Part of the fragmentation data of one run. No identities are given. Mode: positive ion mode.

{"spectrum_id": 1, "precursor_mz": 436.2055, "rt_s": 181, "mz_values": [69.035, 84.012, 111.088, 115.989, 129.039, 130.023, 142.008, 143.986, 161.999, 163.002, 163.996, 179.027, 187.094, 188.097, 290.129, 307.158, 361.170, 362.172], "intensity_values": [32, 31, 79, 213, 33, 47, 33, 231, 1000, 72, 35, 23, 353, 43, 131, 27, 98, 22]}

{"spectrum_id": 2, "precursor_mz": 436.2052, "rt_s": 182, "mz_values": [69.035, 75.988, 84.012, 111.088, 115.989, 129.040, 130.024, 142.007, 143.987, 145.036, 159.062, 161.999, 163.003, 163.996, 179.028, 187.094, 188.097, 290.129, 291.133, 307.155, 361.169, 362.172], "intensity_values": [32, 22, 32, 84, 271, 35, 53, 46, 264, 22, 26, 1000, 65, 39, 31, 331, 40, 102, 24, 23, 93, 20]}

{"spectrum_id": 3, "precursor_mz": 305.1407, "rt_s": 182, "mz_values": [75.988, 88.974, 107.057, 109.073, 115.989, 120.054, 127.006, 127.085, 143.987, 146.039, 159.061, 160.065, 161.056, 161.999, 179.027, 184.095, 185.079, 186.082, 271.131, 276.157, 287.129, 303.161], "intensity_values": [80, 62, 42, 135, 62, 49, 44, 115, 50, 48, 1000, 60, 42, 157, 50, 40, 59, 44, 68, 257, 64, 47]}

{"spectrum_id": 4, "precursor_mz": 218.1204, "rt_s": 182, "mz_values": [72.047, 73.032, 83.016, 91.023, 95.029, 98.030, 105.043, 111.016, 118.058, 119.057, 123.053, 124.992, 127.047, 133.075, 143.059, 145.076, 147.089, 155.047, 157.078, 172.110, 173.077, 175.061], "intensity_values": [1000, 72, 37, 43, 33, 35, 25, 78, 128, 26, 42, 28, 28, 25, 25, 44, 33, 93, 39, 119, 29, 29]}

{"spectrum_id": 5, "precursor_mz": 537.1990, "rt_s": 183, "mz_values": [70.032, 113.043, 130.024, 184.070, 185.078, 186.084, 213.105, 229.137, 287.035, 321.167, 346.112, 347.114, 402.103, 433.261, 461.182, 462.179, 492.281, 492.339, 493.342, 534.309, 535.230, 535.280], "intensity_values": [167, 176, 252, 169, 372, 245, 163, 181, 315, 184, 1000, 201, 468, 324, 523, 175, 209, 546, 237, 293, 165, 248]}

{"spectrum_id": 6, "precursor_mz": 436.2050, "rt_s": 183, "mz_values": [69.036, 84.013, 111.089, 115.989, 129.040, 130.024, 142.007, 143.064, 143.987, 145.036, 159.061, 161.076, 161.999, 163.002, 163.996, 169.082, 186.110, 187.094, 188.098, 272.118, 290.129, 361.169], "intensity_values": [55, 53, 81, 267, 45, 123, 44, 56, 276, 34, 85, 66, 1000, 72, 45, 34, 35, 386, 50, 75, 126, 110]}

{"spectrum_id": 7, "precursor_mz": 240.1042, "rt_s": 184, "mz_values": [84.012, 95.030, 97.046, 109.050, 110.043, 111.051, 119.057, 123.052, 126.074, 130.024, 138.077, 145.051, 151.099, 154.112, 156.057, 170.050, 172.065, 180.128, 181.132, 198.046, 200.063, 216.058], "intensity_values": [245, 162, 89, 93, 544, 94, 87, 115, 111, 228, 102, 187, 184, 126, 90, 191, 947, 1000, 112, 884, 116, 393]}

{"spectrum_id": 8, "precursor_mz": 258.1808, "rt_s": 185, "mz_values": [94.034, 103.024, 106.036, 110.068, 118.037, 120.053, 121.056, 122.069, 134.070, 135.073, 148.088, 177.117, 239.078], "intensity_values": [188, 21, 27, 76, 22, 1000, 73, 72, 375, 29, 23, 38, 23]}

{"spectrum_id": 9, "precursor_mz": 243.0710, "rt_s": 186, "mz_values": [80.017, 82.033, 84.049, 95.028, 105.041, 107.057, 108.052, 120.053, 122.070, 130.038, 131.061, 139.024, 145.052, 170.050, 172.064, 179.133, 198.047, 199.050, 200.059, 216.060, 227.042, 243.072], "intensity_values": [132, 216, 179, 101, 101, 104, 209, 122, 411, 183, 102, 130, 201, 144, 1000, 107, 634, 133, 93, 463, 117, 466]}

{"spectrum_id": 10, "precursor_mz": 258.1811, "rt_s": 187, "mz_values": [79.020, 80.017, 84.012, 91.024, 93.039, 94.034, 105.040, 106.036, 110.068, 118.038, 120.053, 121.057, 122.070, 124.011, 127.007, 134.071, 135.073, 239.079], "intensity_values": [21, 27, 23, 22, 37, 220, 29, 31, 105, 32, 1000, 71, 71, 38, 28, 317, 35, 94]}

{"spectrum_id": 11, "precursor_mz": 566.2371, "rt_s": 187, "mz_values": [127.085, 130.024, 154.112, 159.061, 160.064, 164.050, 179.027, 180.043, 184.068, 185.077, 186.084, 198.104, 202.106, 208.042, 226.054, 227.071, 267.102, 287.128, 309.152, 363.206, 563.289, 564.294], "intensity_values": [234, 285, 172, 703, 156, 183, 197, 148, 157, 275, 290, 161, 174, 1000, 171, 190, 174, 195, 181, 192, 273, 192]}

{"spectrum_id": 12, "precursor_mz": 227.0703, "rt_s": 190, "mz_values": [80.016, 93.040, 122.069, 127.007, 140.024, 167.038, 168.042, 185.050, 186.054, 213.048], "intensity_values": [53, 33, 78, 33, 141, 1000, 78, 565, 54, 46]}

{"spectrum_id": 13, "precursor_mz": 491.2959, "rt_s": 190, "mz_values": [95.056, 111.053, 143.062, 173.074, 185.076, 186.083, 211.093, 213.110, 225.107, 235.130, 251.127, 253.126, 265.144, 279.123, 281.140, 283.157, 299.150, 301.166, 315.150, 387.246, 473.285, 489.279], "intensity_values": [522, 583, 530, 496, 812, 492, 510, 725, 527, 544, 550, 688, 522, 757, 706, 795, 633, 1000, 585, 616, 526, 502]}

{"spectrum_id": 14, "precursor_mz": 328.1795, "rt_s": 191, "mz_values": [86.029, 95.055, 107.056, 119.059, 120.053, 123.054, 131.059, 133.077, 143.061, 147.058, 149.073, 168.116, 185.077, 186.130, 192.084, 195.088, 251.080, 269.094, 284.152, 326.120, 326.198, 328.181], "intensity_values": [325, 691, 355, 233, 310, 313, 210, 226, 246, 240, 403, 543, 258, 396, 310, 234, 223, 269, 231, 360, 892, 1000]}

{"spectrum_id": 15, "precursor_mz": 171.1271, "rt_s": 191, "mz_values": [71.027, 72.011, 73.014, 79.023, 83.054, 89.040, 91.024, 95.021, 103.027, 111.018, 121.992, 128.035, 129.043, 141.045, 156.069, 171.127], "intensity_values": [22, 1000, 26, 25, 256, 317, 26, 27, 22, 50, 22, 45, 31, 38, 22, 257]}

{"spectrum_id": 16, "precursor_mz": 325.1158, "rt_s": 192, "mz_values": [93.040, 95.055, 105.041, 118.038, 119.058, 120.054, 123.052, 131.059, 133.074, 159.055, 159.094, 185.077, 187.090, 233.071, 248.147, 249.151, 274.166, 291.193, 322.200, 323.137, 323.205, 325.116], "intensity_values": [103, 270, 222, 103, 108, 120, 109, 118, 150, 112, 99, 187, 98, 123, 577, 191, 417, 117, 174, 112, 1000, 747]}

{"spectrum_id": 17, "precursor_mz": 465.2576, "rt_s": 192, "mz_values": [95.029, 130.024, 133.075, 149.050, 151.088, 154.111, 156.053, 169.100, 184.070, 185.075, 186.083, 198.105, 216.088, 240.143, 247.121, 281.136, 335.190, 362.271, 447.249, 448.248, 462.252, 463.243], "intensity_values": [359, 283, 236, 387, 234, 188, 177, 256, 220, 279, 178, 160, 240, 189, 319, 194, 1000, 186, 537, 305, 236, 324]}

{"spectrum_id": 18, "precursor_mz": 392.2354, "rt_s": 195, "mz_values": [120.054, 127.007, 130.021, 185.079, 186.082, 190.100, 233.111, 267.156, 270.172, 304.185, 330.198, 344.213, 345.217, 348.214, 350.198, 372.210, 373.194, 374.223, 375.194, 376.213, 390.215, 392.235], "intensity_values": [48, 26, 23, 20, 29, 23, 24, 40, 19, 18, 29, 57, 21, 65, 31, 25, 26, 18, 20, 21, 42, 1000]}

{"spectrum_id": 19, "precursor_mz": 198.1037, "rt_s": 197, "mz_values": [67.020, 77.006, 81.038, 91.023, 93.015, 93.039, 95.030, 95.055, 97.009, 105.017, 107.055, 109.073, 119.059, 121.013, 128.036, 137.071, 154.050, 157.074, 168.993, 171.081, 184.093, 185.100], "intensity_values": [109, 55, 81, 382, 89, 229, 661, 1000, 81, 71, 92, 226, 109, 180, 81, 216, 68, 59, 54, 52, 335, 151]}

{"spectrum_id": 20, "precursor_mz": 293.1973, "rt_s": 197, "mz_values": [81.037, 91.024, 93.039, 94.035, 95.056, 105.041, 107.057, 119.058, 120.054, 131.060, 133.075, 134.035, 135.091, 136.087, 141.046, 143.064, 145.076, 147.093, 149.074, 157.079, 173.074, 291.149], "intensity_values": [448, 669, 526, 751, 1000, 782, 484, 754, 577, 573, 446, 490, 526, 683, 469, 627, 715, 514, 547, 728, 471, 476]}

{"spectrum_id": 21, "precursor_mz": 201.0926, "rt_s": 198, "mz_values": [65.004, 67.020, 71.016, 77.005, 79.021, 81.038, 91.023, 93.040, 95.019, 95.055, 96.059, 99.013, 105.016, 105.040, 107.056, 109.072, 117.042, 119.058, 137.071, 147.056, 184.092, 185.098], "intensity_values": [22, 106, 82, 56, 46, 101, 267, 333, 45, 1000, 72, 20, 34, 45, 30, 273, 47, 127, 112, 33, 70, 45]}

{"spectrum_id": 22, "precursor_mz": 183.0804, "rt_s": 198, "mz_values": [67.019, 71.014, 72.046, 77.006, 79.022, 81.038, 91.023, 93.040, 95.018, 95.055, 96.058, 105.014, 105.041, 107.020, 109.036, 109.073, 117.042, 119.057, 129.042, 137.071, 147.058, 165.068], "intensity_values": [302, 63, 64, 75, 164, 146, 603, 363, 159, 1000, 56, 90, 161, 70, 57, 204, 117, 274, 73, 197, 106, 91]}

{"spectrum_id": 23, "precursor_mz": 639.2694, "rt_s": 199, "mz_values": [130.024, 185.076, 186.084, 221.030, 239.043, 240.049, 257.054, 258.060, 275.066, 276.071, 321.167, 437.209, 439.158, 440.161, 440.220, 441.160, 443.153, 455.189, 549.258, 551.280, 636.326, 637.315], "intensity_values": [27, 34, 38, 24, 305, 31, 648, 60, 861, 111, 28, 37, 1000, 253, 24, 65, 28, 29, 39, 44, 37, 50]}

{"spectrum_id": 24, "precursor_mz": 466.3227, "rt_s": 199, "mz_values": [83.053, 95.030, 113.043, 114.046, 251.123, 252.127, 363.255, 364.258, 365.261, 379.251, 422.331, 423.334, 424.337], "intensity_values": [20, 246, 338, 21, 135, 22, 1000, 275, 33, 28, 625, 189, 28]}

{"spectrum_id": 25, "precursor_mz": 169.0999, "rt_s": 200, "mz_values": [65.004, 67.020, 71.015, 77.006, 79.022, 81.038, 85.033, 91.023, 92.028, 93.039, 95.019, 95.055, 103.025, 105.016, 105.041, 106.044, 107.057, 109.036, 109.073, 119.032, 131.059, 133.076], "intensity_values": [77, 463, 142, 162, 656, 824, 156, 631, 57, 103, 105, 102, 78, 79, 1000, 65, 399, 132, 909, 62, 89, 200]}

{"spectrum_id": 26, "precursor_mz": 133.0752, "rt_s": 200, "mz_values": [65.003, 67.020, 77.005, 79.021, 91.023, 92.027, 95.019, 103.025, 104.030, 105.017, 105.041, 106.045, 115.027, 116.034, 117.042, 118.051, 131.060, 133.078], "intensity_values": [42, 33, 160, 173, 308, 40, 73, 267, 38, 85, 1000, 124, 124, 21, 126, 33, 36, 55]}

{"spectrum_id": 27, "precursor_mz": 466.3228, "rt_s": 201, "mz_values": [83.053, 95.030, 111.052, 113.043, 114.045, 186.129, 251.124, 252.127, 363.255, 364.259, 365.261, 379.251, 422.331, 423.334, 424.337], "intensity_values": [30, 347, 30, 421, 23, 22, 157, 23, 1000, 253, 36, 33, 558, 158, 27]}

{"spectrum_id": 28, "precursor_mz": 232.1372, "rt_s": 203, "mz_values": [79.021, 86.065, 93.014, 93.039, 95.030, 95.055, 97.010, 121.012, 121.048, 122.016, 127.006, 133.050, 139.025, 140.029, 147.068, 154.110, 175.101, 189.119, 198.104, 205.151, 215.135, 229.154], "intensity_values": [30, 39, 123, 49, 292, 65, 326, 889, 50, 64, 55, 121, 1000, 47, 95, 54, 44, 134, 536, 32, 42, 34]}

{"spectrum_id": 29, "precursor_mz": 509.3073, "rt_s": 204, "mz_values": [233.116, 235.130, 251.128, 253.107, 263.129, 279.124, 280.129, 281.140, 297.136, 305.141, 307.155, 315.147, 317.164, 321.174, 323.153, 339.185, 349.170, 367.182, 385.193, 405.267, 407.282, 464.346], "intensity_values": [289, 335, 508, 492, 350, 1000, 253, 358, 569, 308, 379, 384, 430, 586, 259, 261, 330, 418, 282, 312, 259, 256]}

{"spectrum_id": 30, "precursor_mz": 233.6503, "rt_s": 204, "mz_values": [85.069, 93.014, 93.040, 95.030, 95.055, 97.010, 113.068, 121.012, 121.048, 133.051, 139.025, 140.028, 147.067, 154.110, 175.099, 189.119, 198.104, 199.109, 205.152, 215.135, 217.152, 229.151], "intensity_values": [60, 52, 68, 260, 70, 189, 47, 576, 37, 62, 1000, 66, 79, 61, 44, 107, 941, 73, 47, 49, 54, 37]}

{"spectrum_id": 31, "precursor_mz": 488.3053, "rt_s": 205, "mz_values": [111.052, 145.076, 154.111, 185.076, 201.106, 225.109, 229.125, 237.110, 265.145, 281.140, 291.178, 307.157, 385.236, 387.258, 389.273, 401.234, 402.239, 448.347, 471.265, 486.278, 486.355, 488.306], "intensity_values": [83, 126, 126, 91, 70, 77, 80, 91, 70, 126, 112, 71, 123, 75, 97, 1000, 304, 75, 84, 101, 240, 257]}

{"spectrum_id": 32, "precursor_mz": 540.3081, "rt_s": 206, "mz_values": [127.006, 145.019, 153.024, 185.077, 186.085, 293.198, 419.230, 420.232, 421.244, 437.241, 438.245, 439.242, 453.238, 463.222, 478.305, 481.233, 482.235, 496.316, 497.320, 498.330, 499.334], "intensity_values": [147, 31, 52, 94, 47, 42, 95, 24, 30, 1000, 292, 80, 24, 35, 25, 79, 24, 542, 187, 210, 44]}

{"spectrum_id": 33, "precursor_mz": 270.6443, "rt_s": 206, "mz_values": [95.019, 95.055, 107.056, 111.027, 127.006, 128.009, 149.072, 151.009, 151.088, 152.988, 163.089, 170.106, 171.000, 177.027, 177.106, 185.077, 186.085, 187.088, 223.113, 230.078, 247.190, 249.126], "intensity_values": [58, 57, 71, 63, 1000, 72, 61, 55, 97, 116, 76, 138, 364, 54, 92, 130, 727, 70, 54, 353, 55, 119]}

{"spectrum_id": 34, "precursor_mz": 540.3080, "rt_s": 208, "mz_values": [127.006, 145.018, 153.024, 185.078, 293.198, 419.229, 420.232, 437.241, 438.245, 439.242, 453.237, 478.306, 481.233, 494.300, 496.316, 497.319, 498.323], "intensity_values": [83, 25, 42, 25, 36, 81, 24, 1000, 293, 76, 25, 26, 50, 23, 563, 182, 73]}

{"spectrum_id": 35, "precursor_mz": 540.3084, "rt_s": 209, "mz_values": [127.006, 145.019, 153.024, 185.078, 186.085, 211.114, 223.115, 293.199, 419.230, 420.233, 437.241, 438.245, 439.242, 453.236, 463.222, 478.306, 481.233, 494.297, 496.317, 497.319, 498.322], "intensity_values": [123, 48, 44, 40, 30, 21, 23, 70, 123, 40, 1000, 276, 77, 31, 25, 49, 54, 24, 511, 156, 59]}

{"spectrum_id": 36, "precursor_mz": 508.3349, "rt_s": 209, "mz_values": [95.030, 113.043, 265.140, 307.189, 387.256, 405.268, 406.271, 407.279, 421.263, 464.344, 465.347, 466.355], "intensity_values": [123, 286, 50, 25, 23, 1000, 277, 68, 34, 857, 253, 60]}

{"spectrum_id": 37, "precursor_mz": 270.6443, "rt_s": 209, "mz_values": [95.019, 95.055, 105.040, 107.020, 127.006, 128.009, 133.076, 149.073, 151.088, 152.989, 163.089, 165.026, 170.106, 171.000, 177.105, 185.077, 186.085, 187.089, 223.114, 230.079, 236.105, 249.127], "intensity_values": [94, 70, 63, 79, 1000, 67, 54, 75, 99, 92, 93, 60, 98, 216, 100, 258, 844, 91, 99, 237, 60, 71]}

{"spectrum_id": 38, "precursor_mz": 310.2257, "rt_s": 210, "mz_values": [80.017, 82.033, 93.039, 95.055, 105.041, 107.056, 114.099, 131.059, 133.075, 145.076, 147.091, 152.083, 174.106, 192.119, 210.131, 264.181, 264.217, 274.200, 290.200, 292.215, 293.216, 310.226], "intensity_values": [90, 47, 44, 49, 58, 64, 43, 48, 48, 40, 42, 37, 36, 98, 50, 42, 145, 49, 49, 1000, 163, 511]}

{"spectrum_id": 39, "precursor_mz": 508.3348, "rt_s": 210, "mz_values": [95.030, 95.056, 111.052, 113.043, 125.070, 131.060, 137.034, 147.092, 193.103, 265.142, 299.152, 305.175, 403.255, 405.268, 406.271, 407.281, 408.282, 421.267, 464.344, 465.348, 466.355, 508.332], "intensity_values": [199, 26, 28, 339, 22, 24, 28, 29, 23, 63, 24, 24, 28, 1000, 285, 127, 23, 38, 835, 224, 107, 30]}

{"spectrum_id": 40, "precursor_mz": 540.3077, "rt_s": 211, "mz_values": [127.006, 145.019, 184.070, 185.077, 186.085, 193.102, 230.078, 291.182, 293.199, 419.231, 421.243, 437.241, 438.245, 439.240, 453.235, 481.231, 494.298, 496.317, 497.319, 498.331, 499.334, 540.313], "intensity_values": [244, 105, 75, 157, 104, 53, 62, 83, 73, 111, 87, 1000, 271, 91, 54, 68, 125, 644, 213, 328, 78, 61]}

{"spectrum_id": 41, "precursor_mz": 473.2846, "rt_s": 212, "mz_values": [95.055, 105.041, 121.074, 133.076, 173.073, 185.075, 189.071, 197.111, 211.093, 213.108, 215.112, 251.128, 263.128, 265.144, 279.123, 281.139, 283.155, 285.171, 299.152, 301.168, 309.173, 311.188], "intensity_values": [427, 423, 463, 421, 500, 635, 483, 441, 567, 419, 491, 516, 541, 640, 564, 1000, 604, 631, 475, 428, 445, 466]}

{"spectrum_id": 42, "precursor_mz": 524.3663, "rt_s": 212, "mz_values": [95.030, 113.043, 123.064, 127.006, 185.077, 186.084, 230.079, 265.140, 293.173, 307.188, 389.272, 403.235, 421.247, 421.300, 422.303, 480.327, 480.376, 481.326, 481.377, 504.367, 521.341, 522.332], "intensity_values": [103, 228, 91, 50, 120, 89, 46, 172, 45, 46, 67, 57, 136, 1000, 260, 105, 805, 51, 282, 111, 74, 53]}

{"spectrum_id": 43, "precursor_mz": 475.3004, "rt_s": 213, "mz_values": [95.056, 107.057, 111.052, 145.077, 161.073, 173.074, 185.078, 187.090, 189.071, 191.086, 211.093, 225.108, 247.127, 253.145, 263.129, 265.145, 267.161, 281.142, 283.156, 285.171, 299.152, 421.265], "intensity_values": [567, 536, 878, 682, 506, 844, 667, 579, 518, 587, 629, 601, 921, 522, 578, 788, 655, 697, 1000, 537, 662, 678]}

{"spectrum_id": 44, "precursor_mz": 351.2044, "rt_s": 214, "mz_values": [91.023, 93.039, 107.057, 121.075, 131.059, 133.073, 145.077, 147.056, 147.093, 149.070, 157.078, 159.093, 173.108, 175.089, 179.088, 185.076, 186.083, 191.088, 201.108, 315.186, 349.189, 351.204], "intensity_values": [165, 181, 225, 286, 168, 226, 175, 269, 204, 180, 204, 345, 173, 179, 167, 252, 155, 169, 157, 201, 292, 1000]}

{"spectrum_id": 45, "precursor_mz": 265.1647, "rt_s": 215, "mz_values": [91.023, 93.039, 95.055, 105.041, 107.045, 119.058, 122.070, 127.007, 129.041, 131.059, 135.017, 135.053, 139.015, 145.077, 149.072, 161.077, 171.000, 180.058, 188.085, 193.029, 206.096, 207.166], "intensity_values": [245, 133, 148, 260, 167, 159, 1000, 362, 105, 129, 138, 136, 157, 199, 115, 109, 107, 108, 118, 160, 113, 228]}

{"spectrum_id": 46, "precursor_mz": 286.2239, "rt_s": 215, "mz_values": [79.022, 81.037, 93.039, 95.032, 95.055, 96.055, 97.035, 97.071, 105.041, 112.083, 119.058, 121.073, 122.069, 123.054, 131.059, 140.082, 141.085, 158.094, 159.096, 250.200, 268.212, 286.224], "intensity_values": [28, 49, 40, 21, 351, 21, 27, 144, 39, 85, 25, 22, 80, 114, 26, 1000, 76, 716, 67, 33, 76, 64]}

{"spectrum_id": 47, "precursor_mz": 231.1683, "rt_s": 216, "mz_values": [105.041, 119.057, 120.055, 127.006, 132.056, 133.074, 137.069, 143.061, 157.077, 159.069, 160.072, 161.084, 162.090, 173.059, 173.086, 174.093, 175.097, 187.101, 188.109, 231.169], "intensity_values": [12, 20, 9, 49, 9, 9, 10, 10, 11, 404, 46, 91, 10, 11, 77, 436, 48, 45, 15, 1000]}

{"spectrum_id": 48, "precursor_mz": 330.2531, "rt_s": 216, "mz_values": [81.038, 95.055, 107.058, 109.073, 119.059, 130.096, 145.077, 147.058, 162.070, 170.132, 184.112, 185.075, 190.102, 198.072, 200.087, 202.125, 272.190, 290.200, 294.230, 312.242, 313.244, 330.252], "intensity_values": [43, 87, 60, 47, 45, 252, 45, 51, 55, 59, 61, 52, 46, 67, 195, 349, 44, 67, 183, 1000, 189, 425]}

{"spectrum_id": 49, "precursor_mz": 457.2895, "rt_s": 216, "mz_values": [95.055, 107.057, 111.052, 133.075, 145.076, 159.094, 173.074, 183.095, 191.087, 195.095, 209.115, 213.110, 225.111, 237.147, 265.143, 267.161, 283.154, 311.186, 351.185, 423.281, 455.250, 455.291], "intensity_values": [626, 635, 627, 647, 814, 700, 959, 706, 652, 624, 701, 658, 805, 667, 735, 712, 1000, 629, 588, 617, 585, 644]}

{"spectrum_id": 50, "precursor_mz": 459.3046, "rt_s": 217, "mz_values": [83.053, 95.055, 107.057, 109.073, 111.053, 119.058, 131.059, 133.075, 145.076, 157.077, 161.072, 173.073, 183.094, 185.077, 187.091, 209.114, 265.144, 267.159, 281.139, 283.156, 285.169, 457.277], "intensity_values": [596, 560, 875, 569, 1000, 554, 552, 640, 770, 590, 598, 759, 550, 549, 694, 589, 581, 684, 666, 856, 656, 547]}

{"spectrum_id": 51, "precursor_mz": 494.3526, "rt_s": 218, "mz_values": [95.030, 113.043, 114.046, 265.141, 283.153, 389.273, 391.288, 392.291, 393.294, 407.279, 450.363, 451.366, 452.370, 475.300, 479.274], "intensity_values": [152, 333, 24, 129, 21, 43, 1000, 278, 32, 23, 858, 240, 38, 21, 20]}

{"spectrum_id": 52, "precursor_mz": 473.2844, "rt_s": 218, "mz_values": [95.055, 107.056, 111.052, 121.075, 133.075, 145.077, 147.056, 161.074, 173.074, 185.076, 189.070, 191.085, 211.094, 213.109, 263.128, 265.145, 281.139, 283.157, 299.151, 421.263, 439.280, 471.262], "intensity_values": [589, 583, 675, 632, 1000, 744, 578, 680, 963, 619, 755, 834, 673, 686, 641, 627, 722, 784, 657, 626, 589, 608]}

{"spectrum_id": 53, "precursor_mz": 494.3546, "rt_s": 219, "mz_values": [95.030, 95.055, 113.043, 114.046, 125.069, 265.140, 279.193, 391.288, 392.291, 393.213, 393.294, 407.285, 450.363, 451.367, 452.370, 479.276], "intensity_values": [239, 22, 403, 23, 26, 118, 26, 1000, 283, 22, 33, 25, 726, 252, 34, 29]}

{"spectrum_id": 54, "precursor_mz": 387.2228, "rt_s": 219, "mz_values": [97.072, 100.987, 107.056, 125.070, 127.006, 140.119, 158.077, 171.073, 172.077, 173.070, 181.066, 183.074, 189.091, 193.102, 196.113, 199.107, 200.109, 201.087, 202.089, 293.198, 369.211, 387.223], "intensity_values": [44, 53, 28, 81, 27, 54, 23, 481, 52, 20, 30, 61, 27, 24, 20, 199, 25, 429, 30, 61, 61, 1000]}

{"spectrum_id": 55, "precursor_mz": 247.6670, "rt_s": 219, "mz_values": [81.038, 91.024, 93.040, 95.030, 95.055, 97.010, 97.071, 105.040, 105.968, 107.054, 121.012, 125.072, 135.055, 139.025, 140.030, 154.110, 161.080, 163.099, 169.045, 198.104, 199.107, 217.034], "intensity_values": [42, 38, 58, 246, 89, 95, 63, 47, 44, 70, 426, 54, 51, 899, 56, 61, 38, 74, 47, 1000, 70, 40]}

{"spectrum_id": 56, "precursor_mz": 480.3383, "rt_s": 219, "mz_values": [85.069, 95.030, 96.033, 113.068, 377.271, 378.275, 379.278, 393.268, 436.347, 437.350, 438.353], "intensity_values": [22, 354, 24, 68, 1000, 260, 34, 50, 508, 144, 26]}

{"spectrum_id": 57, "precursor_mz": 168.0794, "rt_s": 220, "mz_values": [68.015, 79.021, 80.016, 81.022, 84.928, 92.018, 94.035, 103.027, 105.043, 106.039, 107.044, 108.017, 108.049, 109.072, 120.054, 122.069, 123.074, 124.059, 125.018, 140.083, 141.037, 168.080], "intensity_values": [126, 41, 257, 29, 113, 57, 167, 67, 43, 133, 298, 75, 64, 29, 136, 1000, 110, 31, 32, 42, 44, 94]}

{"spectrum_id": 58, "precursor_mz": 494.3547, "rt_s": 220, "mz_values": [95.030, 113.043, 251.123, 389.272, 391.288, 392.291, 393.293, 407.284, 450.363, 451.367, 452.370], "intensity_values": [210, 279, 120, 32, 1000, 278, 39, 28, 771, 246, 37]}

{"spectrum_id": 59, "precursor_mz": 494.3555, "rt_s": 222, "mz_values": [95.030, 111.052, 113.043, 114.046, 251.123, 391.288, 392.291, 393.294, 407.283, 450.364, 451.367, 452.369], "intensity_values": [252, 21, 331, 22, 121, 1000, 278, 38, 29, 680, 206, 31]}

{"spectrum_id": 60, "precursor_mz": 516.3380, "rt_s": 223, "mz_values": [154.109, 185.076, 248.150, 290.200, 319.211, 413.271, 414.273, 416.231, 429.267, 430.271, 431.269, 475.305, 477.202, 497.284, 502.284, 513.221, 513.280, 514.284, 516.336], "intensity_values": [70, 21, 31, 39, 49, 193, 67, 61, 1000, 229, 32, 46, 20, 26, 21, 20, 163, 89, 171]}

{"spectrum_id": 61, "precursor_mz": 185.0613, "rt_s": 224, "mz_values": [68.013, 72.046, 81.036, 84.926, 91.000, 91.023, 93.014, 115.025, 118.012, 119.018, 127.006, 127.031, 128.037, 129.045, 131.034, 136.025, 142.053, 157.041, 158.048, 159.052, 168.070, 185.061], "intensity_values": [43, 46, 39, 52, 37, 54, 45, 40, 456, 43, 75, 40, 56, 39, 62, 135, 51, 240, 1000, 74, 40, 971]}

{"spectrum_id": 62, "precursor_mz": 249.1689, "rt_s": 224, "mz_values": [81.038, 93.039, 95.029, 95.055, 105.042, 107.058, 109.036, 119.058, 121.014, 123.053, 131.059, 133.074, 137.034, 138.001, 138.039, 139.025, 143.060, 169.042, 198.102, 229.218, 247.230, 249.169], "intensity_values": [198, 66, 48, 93, 96, 76, 143, 63, 85, 51, 50, 45, 1000, 44, 66, 76, 46, 65, 63, 119, 334, 49]}

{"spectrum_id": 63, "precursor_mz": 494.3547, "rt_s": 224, "mz_values": [95.030, 109.071, 113.042, 121.074, 127.005, 145.075, 159.095, 185.077, 185.113, 187.090, 189.106, 281.141, 307.146, 391.287, 392.290, 450.364, 451.367, 479.277, 480.279, 491.292, 492.259, 492.298], "intensity_values": [226, 158, 353, 153, 361, 152, 218, 194, 158, 164, 156, 187, 206, 1000, 253, 885, 252, 720, 238, 279, 164, 225]}

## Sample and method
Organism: Stereopsis humphreyi
MS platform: impact HD
Extract: methanol
Setting: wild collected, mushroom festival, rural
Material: mushroom fruiting body tissue
Study: Mount Pisgah Mushrooms 2019 Samples
Tags: Mushrooms, Mount Pisgah
